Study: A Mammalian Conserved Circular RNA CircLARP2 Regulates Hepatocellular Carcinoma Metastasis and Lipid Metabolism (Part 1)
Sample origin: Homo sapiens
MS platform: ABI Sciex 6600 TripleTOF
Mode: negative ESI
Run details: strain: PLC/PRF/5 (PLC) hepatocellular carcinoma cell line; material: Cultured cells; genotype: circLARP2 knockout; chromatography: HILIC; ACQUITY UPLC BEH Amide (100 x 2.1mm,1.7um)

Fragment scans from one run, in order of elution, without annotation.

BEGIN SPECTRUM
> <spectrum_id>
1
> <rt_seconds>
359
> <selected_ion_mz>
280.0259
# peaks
mz=195.047, rel=100
mz=75.007, rel=80
mz=177.037, rel=60
mz=89.022, rel=40
mz=129.022, rel=40
mz=59.014, rel=20
mz=61.986, rel=20
mz=72.989, rel=20
mz=111.007, rel=20
mz=118.052, rel=20
mz=180.069, rel=20
END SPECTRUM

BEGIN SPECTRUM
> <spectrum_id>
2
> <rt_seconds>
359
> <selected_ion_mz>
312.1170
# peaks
mz=118.050, rel=100
mz=171.072, rel=96
mz=74.023, rel=58
mz=129.017, rel=19
mz=195.047, rel=19
END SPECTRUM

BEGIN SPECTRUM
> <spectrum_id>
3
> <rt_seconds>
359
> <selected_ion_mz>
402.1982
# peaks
mz=158.097, rel=100
mz=358.169, rel=50
mz=195.061, rel=29
mz=177.043, rel=19
mz=225.132, rel=19
mz=358.185, rel=19
mz=74.022, rel=10
mz=88.037, rel=10
mz=88.048, rel=10
mz=108.006, rel=10
mz=129.012, rel=10
mz=145.056, rel=10
mz=156.023, rel=10
mz=172.099, rel=10
END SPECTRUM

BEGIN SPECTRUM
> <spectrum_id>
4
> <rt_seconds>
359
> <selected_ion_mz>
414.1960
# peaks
mz=256.124, rel=100
mz=88.037, rel=75
mz=145.100, rel=50
mz=158.097, rel=50
mz=307.941, rel=50
mz=127.052, rel=25
mz=145.065, rel=25
mz=171.074, rel=25
mz=172.112, rel=25
mz=188.056, rel=25
mz=195.047, rel=25
mz=212.138, rel=25
mz=246.098, rel=25
mz=261.929, rel=25
END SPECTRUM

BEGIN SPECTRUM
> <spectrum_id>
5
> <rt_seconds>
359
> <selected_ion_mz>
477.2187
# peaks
mz=256.126, rel=100
mz=61.988, rel=60
mz=59.013, rel=20
mz=119.035, rel=20
mz=270.947, rel=20
mz=477.217, rel=20
END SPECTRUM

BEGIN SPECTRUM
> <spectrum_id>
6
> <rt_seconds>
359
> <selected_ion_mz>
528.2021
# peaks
mz=118.053, rel=100
mz=179.051, rel=66
mz=89.023, rel=20
mz=145.063, rel=20
mz=74.023, rel=15
mz=119.029, rel=15
mz=161.047, rel=15
mz=221.063, rel=10
mz=263.067, rel=10
mz=344.018, rel=10
mz=59.012, rel=5
mz=88.037, rel=5
mz=101.019, rel=5
mz=101.024, rel=5
END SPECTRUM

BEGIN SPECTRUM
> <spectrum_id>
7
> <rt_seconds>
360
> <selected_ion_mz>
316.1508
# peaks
mz=132.040, rel=100
mz=141.065, rel=100
mz=187.106, rel=100
mz=74.019, rel=50
mz=78.958, rel=50
mz=82.024, rel=50
mz=89.034, rel=50
mz=118.050, rel=50
mz=123.053, rel=50
mz=130.084, rel=50
mz=143.118, rel=50
mz=151.088, rel=50
mz=187.113, rel=50
mz=197.129, rel=50
END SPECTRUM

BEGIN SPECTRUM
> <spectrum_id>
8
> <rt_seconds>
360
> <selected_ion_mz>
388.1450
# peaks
mz=114.015, rel=100
mz=118.049, rel=100
mz=141.020, rel=100
mz=187.110, rel=100
mz=218.006, rel=100
mz=225.096, rel=100
mz=243.105, rel=100
END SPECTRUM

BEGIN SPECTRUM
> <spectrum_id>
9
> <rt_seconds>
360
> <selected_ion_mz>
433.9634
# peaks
mz=74.024, rel=100
mz=118.053, rel=100
mz=195.057, rel=100
END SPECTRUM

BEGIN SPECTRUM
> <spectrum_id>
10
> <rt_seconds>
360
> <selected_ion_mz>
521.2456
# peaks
mz=256.131, rel=100
mz=259.090, rel=32
mz=477.202, rel=32
mz=74.022, rel=16
mz=100.040, rel=16
mz=119.037, rel=16
mz=256.144, rel=16
mz=319.954, rel=16
mz=378.083, rel=16
mz=379.075, rel=16
mz=420.188, rel=16
mz=478.212, rel=16
END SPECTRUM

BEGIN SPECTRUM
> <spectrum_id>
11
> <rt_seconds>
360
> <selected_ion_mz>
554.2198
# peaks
mz=171.074, rel=100
mz=119.032, rel=50
mz=179.053, rel=50
mz=242.074, rel=50
mz=256.120, rel=50
mz=256.131, rel=50
mz=422.943, rel=50
END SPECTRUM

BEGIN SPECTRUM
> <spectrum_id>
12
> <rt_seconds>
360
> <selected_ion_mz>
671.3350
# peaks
mz=627.301, rel=100
mz=369.182, rel=19
mz=470.921, rel=19
mz=514.982, rel=19
mz=528.976, rel=19
mz=554.318, rel=19
mz=574.039, rel=19
mz=583.962, rel=19
mz=610.005, rel=19
mz=627.248, rel=19
mz=628.336, rel=19
END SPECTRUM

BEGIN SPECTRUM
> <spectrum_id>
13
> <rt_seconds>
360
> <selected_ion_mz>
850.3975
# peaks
mz=757.401, rel=100
mz=787.391, rel=100
mz=671.332, rel=67
mz=727.371, rel=67
mz=757.362, rel=67
mz=787.422, rel=67
mz=526.103, rel=33
mz=627.291, rel=33
mz=727.330, rel=33
mz=806.905, rel=33
mz=850.396, rel=33
END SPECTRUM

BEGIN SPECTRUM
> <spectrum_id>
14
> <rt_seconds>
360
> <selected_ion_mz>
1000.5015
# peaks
mz=200.046, rel=100
mz=757.378, rel=100
mz=787.371, rel=100
mz=850.441, rel=100
mz=912.465, rel=100
mz=913.021, rel=100
END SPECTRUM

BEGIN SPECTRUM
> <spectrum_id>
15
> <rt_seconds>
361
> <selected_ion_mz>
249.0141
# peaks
mz=61.993, rel=100
mz=62.988, rel=8
mz=118.049, rel=8
mz=164.039, rel=8
mz=177.059, rel=8
mz=177.076, rel=8
END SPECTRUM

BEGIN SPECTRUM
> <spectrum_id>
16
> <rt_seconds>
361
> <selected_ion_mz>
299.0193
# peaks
mz=128.033, rel=100
mz=145.005, rel=13
mz=74.026, rel=8
mz=78.959, rel=8
mz=140.034, rel=8
mz=200.054, rel=8
mz=42.997, rel=4
mz=59.012, rel=4
mz=59.020, rel=4
mz=84.043, rel=4
mz=96.043, rel=4
mz=118.049, rel=4
mz=118.056, rel=4
mz=120.973, rel=4
END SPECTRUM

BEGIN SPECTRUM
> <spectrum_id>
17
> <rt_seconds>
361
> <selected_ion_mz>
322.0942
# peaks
mz=203.036, rel=100
mz=74.026, rel=67
mz=118.050, rel=67
mz=144.049, rel=67
mz=221.050, rel=67
mz=75.008, rel=33
mz=87.009, rel=33
mz=135.029, rel=33
mz=154.051, rel=33
mz=278.069, rel=33
END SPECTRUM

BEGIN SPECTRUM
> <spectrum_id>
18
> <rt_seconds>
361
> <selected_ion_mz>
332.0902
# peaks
mz=78.958, rel=100
mz=74.023, rel=75
mz=171.002, rel=75
mz=145.061, rel=50
mz=145.071, rel=50
mz=72.006, rel=25
mz=88.037, rel=25
mz=118.056, rel=25
mz=137.071, rel=25
mz=152.994, rel=25
END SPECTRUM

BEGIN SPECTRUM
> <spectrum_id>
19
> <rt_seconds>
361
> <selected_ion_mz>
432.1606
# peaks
mz=195.049, rel=100
mz=100.043, rel=75
mz=118.056, rel=50
mz=119.035, rel=50
mz=167.083, rel=50
mz=59.012, rel=25
mz=141.023, rel=25
mz=156.019, rel=25
mz=167.071, rel=25
mz=370.163, rel=25
END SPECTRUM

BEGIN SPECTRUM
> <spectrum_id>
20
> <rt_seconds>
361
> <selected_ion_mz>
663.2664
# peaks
mz=663.274, rel=100
mz=619.247, rel=46
mz=167.071, rel=11
mz=281.102, rel=11
mz=472.190, rel=11
mz=619.201, rel=11
mz=645.235, rel=11
mz=645.249, rel=11
END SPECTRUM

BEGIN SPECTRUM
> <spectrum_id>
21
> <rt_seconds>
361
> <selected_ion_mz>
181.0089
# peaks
mz=59.018, rel=100
mz=61.989, rel=50
mz=71.016, rel=25
END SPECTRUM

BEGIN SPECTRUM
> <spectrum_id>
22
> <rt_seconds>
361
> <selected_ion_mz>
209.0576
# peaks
mz=78.960, rel=100
END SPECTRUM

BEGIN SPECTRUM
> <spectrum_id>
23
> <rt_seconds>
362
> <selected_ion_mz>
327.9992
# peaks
mz=164.039, rel=100
mz=88.037, rel=50
mz=100.043, rel=50
mz=113.070, rel=50
mz=118.047, rel=50
mz=159.083, rel=50
mz=74.023, rel=25
mz=99.061, rel=25
mz=115.081, rel=25
mz=160.082, rel=25
mz=201.972, rel=25
mz=237.971, rel=25
END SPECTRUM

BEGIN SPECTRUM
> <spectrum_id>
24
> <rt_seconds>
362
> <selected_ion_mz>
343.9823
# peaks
mz=171.006, rel=100
mz=74.021, rel=50
mz=78.958, rel=50
mz=116.066, rel=50
mz=128.034, rel=50
mz=166.088, rel=50
mz=188.934, rel=50
mz=281.109, rel=50
END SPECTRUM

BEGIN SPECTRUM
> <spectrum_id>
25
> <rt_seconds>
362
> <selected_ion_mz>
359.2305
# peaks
mz=74.024, rel=100
mz=272.091, rel=100
mz=59.013, rel=50
mz=89.023, rel=50
mz=99.002, rel=50
mz=118.047, rel=50
mz=130.089, rel=50
mz=195.047, rel=50
mz=271.206, rel=50
mz=272.077, rel=50
mz=298.106, rel=50
END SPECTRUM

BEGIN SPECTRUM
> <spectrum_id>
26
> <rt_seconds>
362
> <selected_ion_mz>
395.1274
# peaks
mz=245.083, rel=100
mz=263.001, rel=100
mz=59.014, rel=50
mz=118.050, rel=50
mz=180.033, rel=50
mz=199.075, rel=50
mz=315.203, rel=50
END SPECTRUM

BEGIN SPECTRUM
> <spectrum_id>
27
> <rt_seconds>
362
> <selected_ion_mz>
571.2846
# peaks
mz=571.282, rel=100
mz=329.155, rel=12
mz=134.046, rel=6
mz=346.059, rel=6
mz=429.883, rel=6
END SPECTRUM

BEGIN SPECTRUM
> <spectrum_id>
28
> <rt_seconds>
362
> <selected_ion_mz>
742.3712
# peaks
mz=742.379, rel=100
mz=698.354, rel=40
mz=571.282, rel=27
mz=571.302, rel=27
mz=698.324, rel=27
mz=259.087, rel=13
mz=342.189, rel=13
mz=699.327, rel=13
END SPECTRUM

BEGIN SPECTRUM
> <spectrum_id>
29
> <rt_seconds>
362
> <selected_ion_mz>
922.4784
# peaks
mz=922.467, rel=100
mz=74.024, rel=17
mz=742.352, rel=17
mz=742.379, rel=17
mz=200.050, rel=8
mz=259.087, rel=8
mz=743.367, rel=8
mz=800.062, rel=8
END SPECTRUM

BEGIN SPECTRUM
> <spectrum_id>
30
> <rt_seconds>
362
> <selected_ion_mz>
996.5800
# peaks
mz=996.573, rel=100
mz=259.083, rel=26
mz=922.450, rel=26
mz=837.054, rel=13
mz=953.042, rel=13
END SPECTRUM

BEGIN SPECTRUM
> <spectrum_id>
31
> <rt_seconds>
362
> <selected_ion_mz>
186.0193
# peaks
mz=149.974, rel=100
END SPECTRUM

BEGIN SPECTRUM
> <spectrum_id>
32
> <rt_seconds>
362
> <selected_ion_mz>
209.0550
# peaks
mz=78.957, rel=100
mz=78.966, rel=100
END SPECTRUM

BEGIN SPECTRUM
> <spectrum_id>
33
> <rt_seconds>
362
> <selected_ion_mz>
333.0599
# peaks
mz=78.958, rel=100
mz=171.006, rel=81
mz=152.999, rel=19
mz=119.054, rel=7
mz=130.087, rel=7
mz=188.938, rel=7
mz=72.992, rel=4
mz=74.022, rel=4
mz=96.968, rel=4
mz=118.049, rel=4
mz=131.089, rel=4
mz=145.060, rel=4
mz=155.045, rel=4
mz=165.039, rel=4
END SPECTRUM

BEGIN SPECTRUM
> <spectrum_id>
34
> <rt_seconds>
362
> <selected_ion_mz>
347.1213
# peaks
mz=171.009, rel=100
mz=88.042, rel=75
mz=78.957, rel=50
mz=287.101, rel=50
mz=74.023, rel=25
mz=115.048, rel=25
mz=156.077, rel=25
mz=186.085, rel=25
mz=188.934, rel=25
mz=201.101, rel=25
END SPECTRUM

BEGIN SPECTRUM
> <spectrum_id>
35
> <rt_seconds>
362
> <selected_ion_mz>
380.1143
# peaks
mz=123.055, rel=100
mz=167.043, rel=50
mz=182.089, rel=50
mz=226.084, rel=50
mz=307.072, rel=50
mz=319.067, rel=50
END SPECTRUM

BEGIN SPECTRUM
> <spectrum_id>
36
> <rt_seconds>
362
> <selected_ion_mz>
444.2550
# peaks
mz=61.987, rel=100
mz=118.047, rel=31
mz=303.088, rel=31
mz=397.220, rel=31
mz=414.241, rel=31
mz=45.994, rel=15
mz=111.050, rel=15
mz=145.056, rel=15
mz=155.041, rel=15
mz=180.066, rel=15
mz=276.122, rel=15
mz=281.106, rel=15
mz=325.203, rel=15
mz=372.209, rel=15
END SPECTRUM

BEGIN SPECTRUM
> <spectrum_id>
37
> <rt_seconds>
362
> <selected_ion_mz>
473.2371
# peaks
mz=429.210, rel=100
mz=229.130, rel=18
mz=287.137, rel=11
mz=145.063, rel=7
mz=211.120, rel=7
mz=430.201, rel=7
mz=118.050, rel=4
mz=159.076, rel=4
mz=172.112, rel=4
mz=333.044, rel=4
mz=340.149, rel=4
mz=340.164, rel=4
mz=385.184, rel=4
mz=414.261, rel=4
END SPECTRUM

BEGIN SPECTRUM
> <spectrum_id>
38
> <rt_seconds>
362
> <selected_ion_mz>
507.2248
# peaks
mz=286.128, rel=100
mz=429.202, rel=100
mz=212.136, rel=67
mz=229.128, rel=67
mz=286.145, rel=67
mz=429.231, rel=67
mz=473.229, rel=67
mz=118.050, rel=33
mz=169.063, rel=33
mz=211.116, rel=33
mz=256.128, rel=33
mz=346.067, rel=33
mz=356.026, rel=33
mz=357.167, rel=33
END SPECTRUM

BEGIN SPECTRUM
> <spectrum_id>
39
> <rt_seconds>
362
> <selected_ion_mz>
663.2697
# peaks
mz=286.128, rel=100
mz=429.205, rel=100
mz=472.211, rel=100
mz=575.181, rel=100
mz=601.208, rel=100
mz=601.229, rel=100
mz=619.219, rel=100
mz=619.254, rel=100
mz=645.228, rel=100
mz=646.246, rel=100
END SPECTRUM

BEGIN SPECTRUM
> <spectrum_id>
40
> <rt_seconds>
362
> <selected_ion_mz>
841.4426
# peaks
mz=841.434, rel=100
mz=663.252, rel=18
mz=619.233, rel=9
END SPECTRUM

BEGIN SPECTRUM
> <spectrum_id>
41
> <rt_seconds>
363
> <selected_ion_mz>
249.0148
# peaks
mz=61.986, rel=100
mz=128.036, rel=15
mz=44.019, rel=7
mz=59.015, rel=7
mz=102.058, rel=7
mz=127.046, rel=7
mz=166.980, rel=7
mz=187.021, rel=7
END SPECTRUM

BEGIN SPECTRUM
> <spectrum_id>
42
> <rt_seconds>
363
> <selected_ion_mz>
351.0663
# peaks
mz=164.042, rel=100
mz=62.990, rel=69
mz=100.037, rel=52
mz=171.006, rel=52
mz=118.050, rel=34
mz=171.015, rel=34
mz=188.942, rel=34
mz=294.903, rel=34
mz=78.959, rel=17
mz=152.998, rel=17
mz=165.044, rel=17
mz=180.062, rel=17
mz=187.071, rel=17
mz=188.932, rel=17
END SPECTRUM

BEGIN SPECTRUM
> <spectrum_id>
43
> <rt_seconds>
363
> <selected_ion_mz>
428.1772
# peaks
mz=164.046, rel=100
mz=167.049, rel=100
mz=224.104, rel=100
mz=354.170, rel=100
mz=87.060, rel=50
mz=114.048, rel=50
mz=118.050, rel=50
mz=145.060, rel=50
mz=154.061, rel=50
mz=155.036, rel=50
mz=184.066, rel=50
mz=195.044, rel=50
mz=267.094, rel=50
mz=283.108, rel=50
END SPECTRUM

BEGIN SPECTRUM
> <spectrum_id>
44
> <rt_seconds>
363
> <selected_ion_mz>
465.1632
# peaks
mz=148.041, rel=100
mz=345.114, rel=46
mz=155.048, rel=31
mz=245.061, rel=31
mz=46.993, rel=15
mz=96.010, rel=15
mz=100.040, rel=15
mz=116.078, rel=15
mz=118.046, rel=15
mz=126.017, rel=15
mz=159.065, rel=15
mz=187.079, rel=15
mz=228.023, rel=15
mz=262.079, rel=15
END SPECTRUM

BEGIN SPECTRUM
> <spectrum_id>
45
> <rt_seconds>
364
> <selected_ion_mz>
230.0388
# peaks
mz=61.987, rel=100
mz=128.033, rel=29
mz=145.061, rel=19
mz=72.992, rel=10
mz=74.022, rel=10
mz=99.025, rel=10
mz=107.022, rel=10
mz=127.046, rel=10
END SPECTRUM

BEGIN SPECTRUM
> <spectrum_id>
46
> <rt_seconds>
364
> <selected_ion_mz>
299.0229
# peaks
mz=59.017, rel=100
mz=74.021, rel=67
mz=78.958, rel=67
mz=118.052, rel=67
mz=138.976, rel=67
mz=42.996, rel=33
mz=119.043, rel=33
mz=127.047, rel=33
mz=140.030, rel=33
mz=156.989, rel=33
mz=173.009, rel=33
mz=216.993, rel=33
mz=262.983, rel=33
mz=263.001, rel=33
END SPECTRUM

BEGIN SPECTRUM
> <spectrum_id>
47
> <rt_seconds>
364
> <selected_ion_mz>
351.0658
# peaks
mz=164.037, rel=100
mz=62.989, rel=89
mz=62.994, rel=53
mz=100.037, rel=53
mz=78.959, rel=18
mz=107.017, rel=18
mz=118.046, rel=18
mz=164.021, rel=18
mz=165.048, rel=18
mz=171.002, rel=18
mz=188.936, rel=18
END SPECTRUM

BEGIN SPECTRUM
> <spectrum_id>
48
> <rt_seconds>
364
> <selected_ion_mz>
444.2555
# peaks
mz=61.987, rel=100
mz=414.258, rel=31
mz=118.055, rel=23
mz=164.039, rel=15
mz=372.220, rel=15
mz=397.229, rel=15
mz=444.251, rel=15
mz=74.021, rel=8
mz=128.034, rel=8
mz=145.066, rel=8
mz=149.016, rel=8
mz=172.115, rel=8
mz=172.128, rel=8
mz=202.080, rel=8
END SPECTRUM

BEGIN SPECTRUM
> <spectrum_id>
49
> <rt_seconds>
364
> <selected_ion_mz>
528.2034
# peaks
mz=145.061, rel=100
mz=179.056, rel=100
mz=113.029, rel=67
mz=119.032, rel=67
mz=127.057, rel=67
mz=385.065, rel=67
mz=61.987, rel=33
mz=89.024, rel=33
mz=118.047, rel=33
mz=127.046, rel=33
mz=179.045, rel=33
mz=221.067, rel=33
mz=259.087, rel=33
mz=300.002, rel=33
END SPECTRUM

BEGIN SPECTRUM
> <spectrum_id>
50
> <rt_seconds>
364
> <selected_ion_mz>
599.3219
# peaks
mz=599.325, rel=100
mz=193.096, rel=20
mz=548.254, rel=10
mz=118.053, rel=5
mz=210.997, rel=5
mz=429.930, rel=5
mz=473.938, rel=5
mz=512.228, rel=5
mz=548.281, rel=5
END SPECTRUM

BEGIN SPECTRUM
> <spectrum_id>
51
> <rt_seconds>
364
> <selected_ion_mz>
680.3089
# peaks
mz=680.310, rel=100
mz=650.324, rel=10
mz=556.004, rel=8
mz=650.289, rel=8
mz=193.092, rel=5
mz=333.154, rel=5
mz=593.286, rel=5
mz=599.308, rel=5
mz=618.307, rel=5
mz=472.031, rel=3
mz=594.289, rel=3
mz=599.380, rel=3
mz=620.293, rel=3
mz=636.981, rel=3
END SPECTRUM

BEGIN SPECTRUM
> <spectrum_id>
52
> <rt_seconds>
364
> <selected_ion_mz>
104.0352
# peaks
mz=74.025, rel=100
END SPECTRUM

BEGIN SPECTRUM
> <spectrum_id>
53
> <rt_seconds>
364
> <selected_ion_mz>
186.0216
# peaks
mz=74.024, rel=100
mz=104.036, rel=19
END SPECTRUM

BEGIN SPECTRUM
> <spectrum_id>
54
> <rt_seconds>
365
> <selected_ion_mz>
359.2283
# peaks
mz=272.093, rel=100
mz=59.017, rel=33
mz=74.021, rel=33
mz=86.022, rel=33
mz=127.050, rel=33
mz=130.079, rel=33
mz=131.039, rel=33
mz=135.054, rel=33
mz=141.071, rel=33
mz=211.085, rel=33
mz=227.078, rel=33
mz=315.203, rel=33
END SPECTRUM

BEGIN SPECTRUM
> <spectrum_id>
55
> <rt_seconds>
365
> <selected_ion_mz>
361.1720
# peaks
mz=118.050, rel=100
mz=42.996, rel=50
mz=59.012, rel=50
mz=59.018, rel=50
mz=74.024, rel=50
mz=78.954, rel=50
mz=110.032, rel=50
mz=131.042, rel=50
mz=145.061, rel=50
mz=175.072, rel=50
mz=232.098, rel=50
mz=240.176, rel=50
mz=272.088, rel=50
mz=273.102, rel=50
END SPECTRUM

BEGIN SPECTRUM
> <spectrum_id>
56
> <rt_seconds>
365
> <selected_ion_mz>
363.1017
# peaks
mz=195.049, rel=100
mz=281.109, rel=100
mz=59.014, rel=50
mz=74.029, rel=50
mz=75.007, rel=50
mz=118.052, rel=50
mz=131.052, rel=50
mz=195.057, rel=50
mz=132.043, rel=25
mz=146.063, rel=25
mz=177.029, rel=25
mz=195.032, rel=25
END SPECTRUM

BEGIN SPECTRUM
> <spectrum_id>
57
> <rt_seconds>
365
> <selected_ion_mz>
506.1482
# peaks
mz=61.990, rel=100
mz=171.079, rel=80
mz=164.037, rel=60
mz=172.075, rel=60
mz=89.030, rel=40
mz=172.082, rel=40
mz=100.035, rel=20
mz=118.049, rel=20
mz=127.085, rel=20
mz=128.090, rel=20
mz=155.046, rel=20
mz=179.051, rel=20
mz=194.050, rel=20
mz=259.083, rel=20
END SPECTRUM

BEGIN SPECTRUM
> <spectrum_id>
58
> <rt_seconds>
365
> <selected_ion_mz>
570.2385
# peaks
mz=450.193, rel=100
mz=341.193, rel=67
mz=155.043, rel=33
mz=164.039, rel=33
mz=171.077, rel=33
mz=187.081, rel=33
mz=200.048, rel=33
mz=309.116, rel=33
mz=342.173, rel=33
mz=346.017, rel=33
mz=392.178, rel=33
mz=399.949, rel=33
mz=406.164, rel=33
mz=409.993, rel=33
END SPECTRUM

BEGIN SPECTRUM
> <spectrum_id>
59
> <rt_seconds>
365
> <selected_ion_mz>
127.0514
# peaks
mz=44.997, rel=100
END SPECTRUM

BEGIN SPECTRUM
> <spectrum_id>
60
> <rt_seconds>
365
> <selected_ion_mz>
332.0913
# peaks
mz=145.063, rel=100
mz=164.037, rel=70
mz=78.960, rel=35
mz=100.044, rel=35
mz=127.050, rel=35
mz=128.031, rel=35
mz=74.029, rel=24
mz=62.990, rel=12
mz=87.052, rel=12
mz=109.031, rel=12
mz=118.049, rel=12
mz=131.033, rel=12
mz=145.024, rel=12
mz=161.054, rel=12
END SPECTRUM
